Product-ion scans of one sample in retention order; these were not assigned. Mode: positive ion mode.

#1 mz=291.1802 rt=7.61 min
149.0741	17
163.2010	10
169.1265	22
179.0822	13
209.2087	8
221.1456	25
231.1756	13
233.1987	9
235.1201	54
245.1883	14
249.1896	8
255.1660	10
273.2147	100
274.2041	8

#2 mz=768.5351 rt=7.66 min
366.1901	4
374.3176	9
375.3026	7
376.2966	56
392.2822	71
393.3629	100
439.4536	4
649.7588	4
651.4294	4
707.4603	5
723.5212	5
733.6874	4
750.7148	16
751.6728	50

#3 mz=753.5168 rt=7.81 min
376.2628	60
377.2546	100
378.2460	60
693.6228	7
736.4765	10

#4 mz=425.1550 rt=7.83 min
165.0635	27
210.2504	23
235.2659	17
283.1614	85
323.2574	15
337.2755	14
341.1368	29
351.2717	15
355.2038	21
378.3560	14
379.2408	23
389.2918	21
407.3058	100
408.2642	28

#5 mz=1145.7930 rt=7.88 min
628.3477	41
637.4370	45
643.3552	41
677.4456	25
812.6050	33
861.1908	41
898.5515	32
1040.4480	81
1059.0199	26
1067.6982	39
1103.4584	41
1111.0392	33
1127.6622	38
1129.0277	100

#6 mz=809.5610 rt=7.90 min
398.4026	22
416.4089	24
434.2234	100
649.5867	16
749.5438	35
751.2017	41
773.5524	26
774.4130	18
779.5127	30
780.1628	79
791.5157	93
792.5807	89
793.5870	47
800.6666	19

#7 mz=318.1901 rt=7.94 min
113.0295	24
149.1241	5
169.0871	4
183.1910	14
241.1311	11
283.2046	4
286.2400	7
290.2151	8
300.3152	28
301.1666	100

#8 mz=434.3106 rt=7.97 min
332.3760	3
333.2652	3
350.3430	9
371.2981	4
376.2617	100
377.0898	5
388.3677	6
389.2809	5
392.2181	3
399.4631	3
406.1542	7
415.6858	4
416.3238	43
417.2388	18

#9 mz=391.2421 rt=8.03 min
289.1776	8
306.1804	34
307.1837	60
391.2427	100

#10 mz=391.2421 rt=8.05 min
170.1889	4
289.1733	100
306.2159	31
307.1777	52
308.1915	6
363.2948	5
373.2862	15

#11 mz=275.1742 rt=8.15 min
149.1564	5
153.0826	15
169.1050	4
187.2197	3
191.1472	6
205.2196	4
215.2630	4
217.1815	4
219.1592	100
229.1242	11
233.2637	5
247.2875	5
257.1924	45
258.2025	3

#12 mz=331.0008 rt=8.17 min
116.1134	4
175.0172	7
177.0424	10
253.0036	100
254.9793	51
275.0649	4
313.2006	12

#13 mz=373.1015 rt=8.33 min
238.1664	8
251.2160	15
271.2449	8
289.2184	7
290.2528	10
299.2318	13
303.1979	16
313.2361	25
316.3093	13
317.1557	48
327.3012	15
331.2377	9
355.3683	100
356.2406	33

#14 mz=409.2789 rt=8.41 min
210.2422	6
277.2072	7
291.2192	6
297.2718	6
309.3540	7
335.3200	6
336.2647	7
349.2867	16
351.2653	11
363.3094	8
373.3546	7
391.3076	100
392.3130	60
394.3923	11

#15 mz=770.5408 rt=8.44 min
379.2425	51
393.3914	16
394.3033	28
395.3701	53
629.5757	15
673.3314	21
708.7698	17
735.4377	45
740.3844	40
741.0466	39
752.5066	100
753.4952	76
762.3680	15
770.5430	73

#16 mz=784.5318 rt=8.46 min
392.3676	64
393.3140	65
408.4789	22
409.3744	43
483.2819	20
601.6374	16
684.6010	18
721.9266	14
749.5120	32
754.4075	49
755.0200	100
755.6262	18
766.6358	86
767.5698	73

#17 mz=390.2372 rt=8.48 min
223.1164	4
306.2126	100
307.1529	16
362.2671	6
372.2790	5

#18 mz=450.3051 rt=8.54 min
376.2526	12
377.2361	9
391.3607	3
392.2524	100
405.3476	3
431.3469	4
432.3217	18
433.2513	24

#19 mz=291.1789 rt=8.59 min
123.1058	8
149.0727	25
151.0977	10
169.2093	26
179.0239	17
189.1459	7
221.1487	25
231.2451	8
233.1810	7
235.0443	65
245.1887	12
255.1816	11
263.2061	13
273.2390	100

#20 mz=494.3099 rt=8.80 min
209.1806	5
393.3481	5
477.3040	100

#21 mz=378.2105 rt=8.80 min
97.0198	13
113.0366	12
115.1278	24
123.0833	19
141.0791	12
157.1163	11
248.1734	11
266.1750	38
294.1635	16
295.1661	11
308.2658	26
333.2276	29
360.2950	100
361.2651	23

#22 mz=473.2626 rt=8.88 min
283.0925	7
315.2027	5
359.2177	8
360.2113	17
361.2103	14
372.2146	7
387.1306	7
408.7928	11
417.1528	11
427.3029	14
428.3093	10
455.3110	17
456.2049	12
464.7750	100

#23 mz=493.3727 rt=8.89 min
102.1273	100

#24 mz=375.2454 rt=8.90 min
293.1855	2
375.2464	100

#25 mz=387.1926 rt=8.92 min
105.0694	14
175.0149	17
231.0773	10
275.0670	11
331.1293	100
387.1910	8

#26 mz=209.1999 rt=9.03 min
109.1309	7
121.1146	14
123.1495	13
125.1232	3
135.1553	10
139.0962	10
149.0506	47
151.1266	8
153.1458	20
165.1925	11
167.0339	30
181.1841	8
182.2100	5
191.1341	100

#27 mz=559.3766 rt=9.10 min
133.0431	12
177.0610	13
235.1362	10
255.1459	11
277.1685	60
321.2817	22
323.1494	10
359.2343	9
447.2458	100
471.3209	23
515.3851	18
541.3328	18
542.3914	9
559.3746	10

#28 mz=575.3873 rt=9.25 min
515.3698	28
557.7998	10
558.4218	100
559.4416	13

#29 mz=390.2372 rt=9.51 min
223.1123	4
306.1977	100
307.1490	18
362.2454	6
372.2719	5

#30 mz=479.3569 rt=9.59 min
102.1270	5
161.0354	12
163.0513	36
165.0673	5
179.0460	32
193.0618	58
308.1957	54
367.0714	7
374.2422	37
392.2528	79
423.1315	100
447.1669	10

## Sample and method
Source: Homo sapiens
Instrument: LTQ Orbitrap Velos
Method: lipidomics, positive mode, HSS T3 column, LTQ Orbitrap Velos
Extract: MPLEx chloroform phase (lipids)
Treatment: icMERS-CoV infection
Time: 24 h
Material: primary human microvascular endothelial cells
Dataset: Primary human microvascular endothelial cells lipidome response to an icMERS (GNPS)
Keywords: omics, lipidomics, MERS-CoV
